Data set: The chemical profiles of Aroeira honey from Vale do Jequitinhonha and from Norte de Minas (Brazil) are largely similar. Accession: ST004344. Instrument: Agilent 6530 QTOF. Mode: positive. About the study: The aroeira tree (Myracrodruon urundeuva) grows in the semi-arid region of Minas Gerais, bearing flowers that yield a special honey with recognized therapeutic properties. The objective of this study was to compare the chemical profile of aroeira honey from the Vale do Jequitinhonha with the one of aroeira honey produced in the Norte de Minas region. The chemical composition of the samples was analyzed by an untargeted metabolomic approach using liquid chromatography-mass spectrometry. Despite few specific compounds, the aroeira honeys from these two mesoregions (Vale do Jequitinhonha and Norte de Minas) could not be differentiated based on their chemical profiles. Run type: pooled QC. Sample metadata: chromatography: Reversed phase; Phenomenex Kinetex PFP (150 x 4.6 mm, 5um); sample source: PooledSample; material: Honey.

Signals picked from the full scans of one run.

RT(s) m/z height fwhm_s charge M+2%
289 295.159 1.9e3 17 - -
289 105.034 1.1e3 19 - -
289 329.172 1.3e3 14 - -
289 315.155 1.2e3 11 - -
290 234.908 1.4e3 7 - -
290 194.081 1.2e3 6 - -
291 311.139 1.5e3 19 - -
291 138.090 1.5e3 4 - -
291 170.995 1.1e3 3 - -
291 137.964 1.3e3 27 - -
291 122.060 1.1e3 4 - -
292 282.134 3.7e3 33 - -
292 148.040 1.4e3 7 - -
293 328.130 2.0e3 25 - -
293 219.077 1.2e3 8 - -
293 237.088 3.4e3 7 1 -
294 110.071 1.7e3 3 - -
294 128.049 1.3e3 7 - -
295 121.030 2.5e3 18 - -
295 128.071 1.9e3 14 - -
295 110.009 1.3e3 35 - -
296 280.119 2.5e3 18 - -
296 126.966 1.2e3 8 - -
296 141.959 1.1e3 6 - -
296 298.129 1.9e3 18 - -
297 233.139 1.1e3 11 - -
298 132.102 4.5e3 9 1 -
298 308.113 3.6e3 23 - -
298 234.909 1.1e3 4 - -
298 366.116 3.6e3 23 - -
298 144.102 1.5e3 7 - -
298 198.931 1.1e3 9 - -
298 346.143 1.1e3 5 - -
299 124.963 1.1e3 17 - -
299 300.145 2.8e3 25 - -
299 110.069 1.8e3 10 - -
300 347.097 1.1e3 6 - -
300 361.108 1.1e3 12 - -
300 344.194 1.1e3 6 - -
301 118.065 3.2e3 6 - -
301 204.062 1.5e3 8 - -
301 174.127 1.2e3 8 - -
301 107.049 4.0e3 6 - -
301 103.055 2.4e3 10 - -
301 318.005 1.7e3 7 - -
302 168.951 1.6e3 12 - -
302 109.065 2.6e3 10 - -
302 175.920 1.9e3 54 - -
302 144.102 1.5e3 8 - -
303 275.111 4.9e3 14 - -
303 220.028 1.5e3 10 - -
303 236.150 1.2e3 4 - -
303 108.081 1.5e3 7 - -
303 110.955 1.2e3 25 - -
303 106.971 1.1e3 10 - -
304 122.025 1.5e3 11 - -
304 273.095 3.2e3 12 - -
304 276.192 2.1e3 3 - -
304 122.967 1.9e3 19 - -
304 314.092 1.4e3 6 - -
304 279.158 1.1e3 8 - -
306 232.156 2.2e3 8 - -
306 143.034 2.1e3 21 - -
306 241.944 2.8e3 145 - -
306 248.149 2.5e3 35 - -
307 316.138 2.2e3 21 - -
308 102.944 1.3e3 9 - -
308 244.941 1.7e3 20 - -
308 259.137 1.1e3 7 - -
309 180.976 1.1e3 29 - -
309 125.024 1.1e3 10 - -
310 112.957 1.2e3 6 - -
311 149.056 1.3e3 3 - -
311 168.952 1.1e3 9 - -
311 154.975 1.7e3 28 - -
312 122.967 2.1e3 12 - -
312 412.216 1.2e3 15 - -
312 124.038 1.1e3 4 - -
312 113.001 1.1e3 7 - -
312 161.067 1.7e3 19 - -
312 122.053 1.1e3 11 - -
313 149.067 1.2e3 6 - -
313 488.175 1.2e3 11 1 -
314 110.069 1.3e3 6 - -
314 124.041 1.1e3 8 - -
314 506.187 3.5e3 13 1 -
314 152.979 1.8e3 4 - -
314 316.995 1.7e3 22 - -
314 189.066 1.3e3 7 - -
315 438.197 1.1e3 7 - -
316 150.112 1.7e3 31 - -
316 441.802 1.5e3 71 - -
316 110.011 1.3e3 4 - -
316 188.882 1.1e3 15 - -
317 329.172 1.6e3 19 - -
317 297.242 1.2e3 10 - -
317 234.908 1.4e3 34 - -
317 223.063 1.1e3 3 - -
318 287.110 2.3e3 18 - -
318 161.064 1.7e3 8 - -
318 309.120 1.5e3 5 - -
318 311.074 1.5e3 6 - -
318 132.003 1.3e3 5 - -
318 106.972 1.1e3 18 - -
318 296.114 1.2e3 9 - -
318 233.135 1.1e3 19 - -
319 241.155 3.4e3 27 - -
319 150.091 2.2e3 7 - -
319 152.981 2.0e3 44 - -
319 194.119 1.3e3 19 - -
320 203.082 1.4e3 6 - -
320 175.087 1.8e3 7 - -
320 158.060 1.4e3 7 - -
320 160.111 1.2e3 12 - -
320 207.032 1.1e3 19 - -
320 127.074 1.1e3 18 - -
321 130.066 1.8e3 5 - -
321 136.062 1.3e3 4 - -
321 445.796 2.3e3 101 - -
321 414.269 1.1e3 13 - -
323 445.797 2.6e3 63 - -
323 144.102 1.5e3 32 - -
323 149.066 1.2e3 5 - -
323 136.071 1.2e3 5 - -
324 181.097 2.2e3 7 - -
324 438.195 1.5e3 14 - -
324 121.029 2.5e3 11 - -
324 178.097 2.0e3 6 - -
324 330.155 1.1e3 4 - -
325 233.154 1.9e3 6 - -
325 287.112 1.6e3 5 - -
325 297.239 1.3e3 4 - -
325 233.156 2.4e3 5 - -
325 110.072 1.7e3 5 - -
325 303.146 1.1e3 7 - -
326 178.099 1.6e3 7 - -
326 100.933 1.6e3 44 - -
326 126.967 1.2e3 23 - -
326 109.944 1.1e3 15 - -
327 128.049 2.7e3 5 - -
327 259.072 1.1e3 6 - -
327 113.059 1.1e3 4 - -
327 237.087 2.8e3 6 - -
327 148.041 1.3e3 6 - -
328 110.009 1.4e3 20 - -
328 174.126 1.0e3 3 - -
328 438.200 1.4e3 10 - -
328 136.987 1.4e3 3 - -
328 198.931 1.2e3 24 - -
328 219.076 1.1e3 5 - -
329 182.996 1.9e3 5 - -
330 127.039 2.0e3 23 - -
330 340.135 1.4e3 7 - -
330 122.966 1.6e3 7 - -
330 148.039 1.2e3 10 - -
330 329.086 1.2e3 5 - -
331 312.144 2.6e3 4 1 -
331 331.100 1.3e3 5 - -
331 141.958 1.1e3 8 - -
331 338.344 1.0e3 16 - -
332 102.128 2.7e3 36 - -
332 412.219 2.6e3 11 - -
332 309.123 1.4e3 20 - -
332 456.208 3.3e3 16 1 -
332 175.088 1.1e3 4 - -
333 384.149 3.9e3 8 1 -
333 221.091 1.4e3 8 - -
333 217.103 1.2e3 8 - -
334 159.027 1.5e3 5 - -
334 297.240 1.5e3 8 - -
334 291.071 1.3e3 7 - -
334 365.135 1.3e3 7 - -
334 306.082 1.2e3 5 - -
334 263.104 1.4e3 7 - -
335 306.134 3.4e3 5 - -
335 405.128 1.2e3 7 - -
335 250.881 1.2e3 22 - -
335 217.108 1.1e3 11 - -
335 161.060 1.1e3 9 - -
335 149.059 1.4e3 5 - -
335 279.159 1.2e3 17 - -
336 382.148 2.1e3 14 - -
336 138.054 1.4e3 7 - -
336 116.932 1.2e3 16 - -
336 305.153 1.1e3 6 - -
337 320.121 1.5e3 4 - -
337 116.929 1.2e3 6 - -
337 218.929 1.1e3 8 - -
337 137.963 1.4e3 6 - -
337 180.975 1.1e3 21 - -
338 103.055 2.3e3 4 - -
338 162.103 4.6e3 5 1 -
338 152.107 1.1e3 5 - -
339 174.130 1.1e3 4 - -
339 339.157 1.1e3 3 - -
340 118.064 1.8e3 6 - -
340 144.066 1.5e3 8 - -
340 340.140 1.5e3 6 - -
340 180.101 1.3e3 5 - -
340 297.243 1.1e3 9 - -
340 161.059 1.1e3 5 - -
340 122.968 1.8e3 29 - -
340 102.944 1.5e3 33 - -
341 136.066 1.4e3 5 - -
341 142.949 1.1e3 38 - -
341 149.061 1.7e3 5 - -
341 109.102 1.1e3 6 - -
342 229.059 2.7e3 5 - -
342 234.150 2.6e3 31 - -
342 110.071 1.8e3 17 - -
342 320.114 2.5e3 5 1 -
343 315.158 1.3e3 26 - -
343 141.957 1.1e3 12 - -
344 130.065 1.7e3 7 - -
344 175.089 1.3e3 4 - -
345 313.089 1.5e3 7 - -
345 231.077 2.6e3 6 - -
345 113.000 1.1e3 3 - -
346 162.130 1.4e3 22 - -
346 478.393 1.3e3 6 - -
346 175.922 1.5e3 4 - -
346 366.263 1.1e3 5 - -
346 446.796 1.1e3 11 - -
347 270.134 1.9e3 4 - -
347 478.388 1.6e3 5 - -
347 252.122 1.3e3 15 - -
347 207.032 1.1e3 19 - -
348 133.927 2.0e3 28 - -
348 110.956 1.1e3 27 - -
349 124.961 1.2e3 9 - -
349 154.973 1.2e3 8 - -
349 234.909 1.1e3 10 - -
349 120.907 1.1e3 5 - -
350 254.140 1.1e3 4 - -
350 365.138 1.3e3 6 - -
350 299.114 1.2e3 6 - -
350 138.053 1.1e3 6 - -
351 161.062 1.1e3 10 - -
351 243.941 1.0e3 37 - -
351 120.081 1.5e3 6 - -
351 329.174 1.4e3 31 - -
351 241.106 1.3e3 7 - -
351 250.881 1.1e3 15 - -
351 180.972 1.1e3 4 - -
352 290.113 1.3e3 4 - -
353 309.123 1.8e3 38 - -
353 178.123 1.1e3 11 - -
353 316.996 1.6e3 15 - -
354 214.143 1.2e3 25 - -
354 322.128 3.6e3 5 1 -
354 339.154 2.6e3 3 - -
354 365.106 1.5e3 18 - -
355 313.090 1.3e3 12 - -
356 263.092 1.2e3 5 - -
356 177.100 1.2e3 3 - -
356 543.182 2.0e3 2 1 -
356 100.956 1.4e3 6 - -
357 412.218 3.2e3 12 - -
357 128.951 2.1e3 22 - -
357 265.026 1.2e3 6 - -
357 383.147 3.3e3 7 - -
357 351.119 1.2e3 6 - -
357 180.103 1.2e3 4 - -
357 279.159 1.1e3 5 - -
358 224.130 4.0e3 5 1 -
358 165.054 1.3e3 6 - -
358 123.045 1.2e3 5 - -
359 224.127 2.7e3 5 - -
360 234.906 1.1e3 8 - -
360 382.147 1.9e3 27 - -
361 111.044 1.2e3 11 - -
361 218.932 1.1e3 22 - -
361 126.968 1.2e3 12 - -
361 160.113 1.1e3 4 - -
362 322.129 1.5e3 7 - -
362 116.931 1.2e3 12 - -
362 313.090 2.5e3 6 - -
362 190.144 1.1e3 6 - -
363 266.102 2.2e3 5 - -
363 150.112 1.7e3 42 - -
363 149.059 1.4e3 3 - -
363 329.171 1.2e3 10 - -
363 234.151 2.6e3 25 - -
364 279.158 1.3e3 12 - -
364 170.995 1.1e3 6 - -
364 124.040 2.1e3 29 - -
365 446.796 1.4e3 23 - -
365 414.269 1.0e3 22 - -
365 493.183 1.1e3 4 - -
366 135.044 1.9e3 26 - -
366 168.948 1.1e3 3 - -
367 141.003 3.3e3 133 - -
367 511.194 2.5e3 4 - -
367 315.158 1.4e3 20 - -
367 297.239 1.7e3 23 - -
367 308.113 1.6e3 6 - -
367 393.298 1.5e3 27 - -
369 180.101 1.9e3 8 - -
369 116.930 1.6e3 13 - -
369 109.944 1.2e3 22 - -
370 122.056 1.2e3 9 - -
370 136.062 1.9e3 5 - -
370 207.032 1.1e3 22 - -
370 273.183 1.1e3 2 - -
371 282.120 1.7e3 5 - -
371 490.192 3.9e3 7 1 -
371 313.089 2.6e3 5 - -
371 106.972 1.3e3 13 - -
371 324.142 1.1e3 4 - -
372 365.132 2.4e3 6 1 -
372 122.968 1.8e3 43 - -
372 194.118 2.9e3 22 1 -
372 329.174 1.4e3 9 - -
372 162.130 1.2e3 18 - -
373 173.072 3.3e3 5 1 -
373 114.065 1.6e3 16 - -
373 318.155 1.2e3 6 - -
373 437.163 1.3e3 5 - -
373 122.053 1.1e3 7 - -
373 126.967 1.1e3 18 - -
374 161.061 1.2e3 24 - -
374 365.107 1.5e3 7 - -
374 338.341 1.1e3 9 - -
375 107.049 1.4e3 8 - -
375 351.121 2.9e3 6 - -
375 333.105 1.1e3 6 - -
376 274.108 2.0e3 6 - -
376 244.098 1.9e3 6 - -
376 174.092 1.6e3 3 - -
376 131.930 4.0e3 174 - -
376 166.086 1.7e3 7 - -
376 232.097 1.7e3 6 - -
377 246.113 4.0e3 5 1 -
377 220.098 2.8e3 6 - -
377 313.086 1.1e3 4 - -
377 297.242 1.4e3 12 - -
377 103.055 1.1e3 6 - -
378 302.145 4.5e3 90 - -
378 136.075 1.9e3 4 - -
378 124.960 1.5e3 4 - -
378 131.070 1.4e3 4 - -
378 119.050 1.2e3 11 - -
378 132.080 4.5e3 4 - -
378 143.073 1.9e3 4 - -
378 138.964 1.9e3 17 - -
379 323.125 1.7e3 4 - -
379 324.141 1.6e3 3 - -
379 194.118 1.9e3 4 - -
379 140.956 1.8e3 33 - -
379 501.158 1.2e3 5 - -
379 105.035 1.1e3 30 - -
380 265.023 1.1e3 17 - -
380 223.064 1.0e3 20 - -
381 154.975 1.6e3 43 - -
381 218.931 1.3e3 11 - -
382 100.932 2.0e3 49 - -
382 170.997 1.1e3 15 - -
383 109.029 1.5e3 4 - -
383 196.130 1.5e3 5 - -
383 313.089 1.5e3 7 - -
384 232.134 4.2e3 16 - -
385 234.908 1.2e3 13 - -
385 116.931 1.5e3 15 - -
386 122.096 3.2e3 13 - -
386 124.963 1.1e3 17 - -
387 240.122 1.3e3 4 - -
387 114.128 1.1e3 4 - -
388 178.122 1.6e3 15 - -
389 175.918 1.5e3 9 - -
389 297.242 1.4e3 11 - -
389 365.106 1.5e3 8 - -
389 136.075 1.4e3 4 - -
390 146.059 1.3e3 5 - -
390 190.089 1.1e3 7 - -
391 652.244 2.9e3 7 1 -
391 367.100 2.9e3 3 - -
391 480.034 1.2e3 12 - -
392 276.056 2.4e3 3 - -
392 473.127 2.2e3 5 - -
392 418.035 2.2e3 14 - -
392 150.091 1.9e3 13 - -
392 331.147 1.9e3 14 - -
392 140.957 1.4e3 5 - -
392 141.959 1.3e3 27 - -
392 145.087 1.3e3 4 - -
392 218.084 1.2e3 5 - -
392 143.059 1.7e3 16 - -
392 715.201 1.6e3 11 - -
392 293.174 1.4e3 15 - -
392 250.109 1.2e3 7 - -
392 546.149 1.2e3 14 - -
393 145.050 1.3e3 8 - -
393 388.080 1.3e3 7 - -
393 198.094 1.1e3 4 - -
393 313.137 4.7e3 14 1 -
393 179.089 2.3e3 12 - -
393 217.105 2.2e3 12 - -
393 228.103 1.5e3 12 - -
393 220.097 1.1e3 20 - -
394 464.062 3.8e3 15 1 -
